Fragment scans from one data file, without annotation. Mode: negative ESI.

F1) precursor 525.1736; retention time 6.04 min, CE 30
301.070[1000] 96.859[954]

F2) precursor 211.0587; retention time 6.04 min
211.059[1000]

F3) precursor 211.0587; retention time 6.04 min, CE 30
211.058[1000] 193.048[644] 155.032[222]

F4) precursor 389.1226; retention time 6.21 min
389.123[1000] 209.043[238] 210.046[23]

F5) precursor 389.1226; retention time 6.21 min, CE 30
181.047[1000] 207.064[175]

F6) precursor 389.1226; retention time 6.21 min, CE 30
181.047[1000]

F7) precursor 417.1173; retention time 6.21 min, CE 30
209.043[1000] 165.052[545] 96.862[350] 123.042[182]

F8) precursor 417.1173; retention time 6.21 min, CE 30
209.043[1000]

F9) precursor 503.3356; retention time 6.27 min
503.336[1000]

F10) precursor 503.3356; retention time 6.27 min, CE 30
503.335[1000]

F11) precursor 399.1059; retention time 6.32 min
399.106[1000]

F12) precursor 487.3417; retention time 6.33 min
487.342[1000]

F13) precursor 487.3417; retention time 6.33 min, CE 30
487.339[1000] 96.861[782]

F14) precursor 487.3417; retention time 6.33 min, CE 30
487.341[1000]

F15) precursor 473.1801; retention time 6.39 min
473.181[1000]

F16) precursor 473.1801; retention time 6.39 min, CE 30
193.084[1000]

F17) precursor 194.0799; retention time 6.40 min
194.080[1000]

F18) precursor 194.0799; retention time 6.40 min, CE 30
194.080[1000] 179.055[14]

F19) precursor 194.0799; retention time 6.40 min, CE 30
194.080[1000] 179.055[13]

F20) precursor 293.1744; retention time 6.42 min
293.175[1000]

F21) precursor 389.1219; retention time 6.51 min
389.122[1000]

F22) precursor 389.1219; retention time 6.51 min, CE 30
181.047[1000] 207.064[197]

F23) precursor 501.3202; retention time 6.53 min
501.320[1000] 263.163[348] 264.167[64]

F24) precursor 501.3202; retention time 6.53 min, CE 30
96.860[1000]

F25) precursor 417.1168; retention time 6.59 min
417.117[1000]

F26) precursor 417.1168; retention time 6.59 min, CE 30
137.021[1000] 125.021[794] 417.115[596] 195.063[396] 209.042[367] 221.043[267]

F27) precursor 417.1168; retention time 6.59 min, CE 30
137.021[1000] 125.021[713] 417.117[444]

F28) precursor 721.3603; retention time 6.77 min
721.362[1000]

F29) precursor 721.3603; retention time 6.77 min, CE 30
397.132[1000]

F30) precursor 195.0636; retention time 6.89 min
195.064[1000]

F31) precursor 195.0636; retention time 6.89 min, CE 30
195.064[1000] 151.073[561] 153.053[99] 130.990[99] 92.926[61]

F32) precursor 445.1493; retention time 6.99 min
445.150[1000] 237.075[176] 238.077[17]

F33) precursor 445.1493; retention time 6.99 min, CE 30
237.074[1000] 193.084[647] 96.860[532] 72.327[398]

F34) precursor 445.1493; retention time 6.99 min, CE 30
237.074[1000] 193.084[903]

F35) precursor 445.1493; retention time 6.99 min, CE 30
96.861[1000] 72.343[643] 237.074[523]

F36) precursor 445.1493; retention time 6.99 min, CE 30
237.075[1000] 96.860[876]

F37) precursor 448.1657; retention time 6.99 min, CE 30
96.860[1000] 72.361[630] 240.095[409]

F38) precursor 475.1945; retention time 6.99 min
475.194[1000]

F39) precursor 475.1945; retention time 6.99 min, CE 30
72.468[1000] 239.090[978] 96.857[900]

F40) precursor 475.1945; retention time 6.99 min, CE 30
239.091[1000] 195.063[763]

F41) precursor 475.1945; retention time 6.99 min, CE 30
239.090[1000] 96.860[825]

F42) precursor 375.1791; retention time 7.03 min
375.179[1000]

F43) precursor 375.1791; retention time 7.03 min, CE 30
235.093[1000]

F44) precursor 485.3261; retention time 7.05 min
485.326[1000]

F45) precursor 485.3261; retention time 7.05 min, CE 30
485.327[1000]

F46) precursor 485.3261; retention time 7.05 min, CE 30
485.325[1000]

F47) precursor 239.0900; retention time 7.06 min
239.090[1000]

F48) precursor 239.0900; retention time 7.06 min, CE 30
239.089[1000] 221.079[413] 96.860[298]

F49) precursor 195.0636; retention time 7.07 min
195.064[1000]

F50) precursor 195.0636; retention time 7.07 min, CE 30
195.064[1000] 151.074[517] 130.990[131] 153.054[94] 92.926[87]

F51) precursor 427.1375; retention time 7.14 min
427.138[1000]

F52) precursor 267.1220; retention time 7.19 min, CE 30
235.095[1000]

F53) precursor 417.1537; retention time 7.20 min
417.154[1000] 209.079[16]

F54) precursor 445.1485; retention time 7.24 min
445.149[1000] 209.043[123] 210.047[13]

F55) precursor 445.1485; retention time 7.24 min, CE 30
209.043[1000] 165.053[761]

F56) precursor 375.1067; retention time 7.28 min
375.107[1000]

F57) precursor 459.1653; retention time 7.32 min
459.166[1000] 251.090[152] 252.093[19]

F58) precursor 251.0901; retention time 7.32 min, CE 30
207.100[1000] 165.089[253] 251.090[142] 123.042[97]

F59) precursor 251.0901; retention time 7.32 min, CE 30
207.100[1000] 165.090[189] 251.089[182]

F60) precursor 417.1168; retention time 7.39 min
417.117[1000]

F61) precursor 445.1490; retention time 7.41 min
445.149[1000] 297.151[22]

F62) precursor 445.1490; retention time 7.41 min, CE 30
137.021[1000] 125.021[750] 195.063[285] 445.147[258] 333.094[196] 237.075[143] 249.075[122]

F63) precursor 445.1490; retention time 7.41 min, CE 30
137.022[1000] 125.021[995] 445.148[403] 195.062[390] 333.095[221] 249.075[168] 237.075[131] 207.064[127]
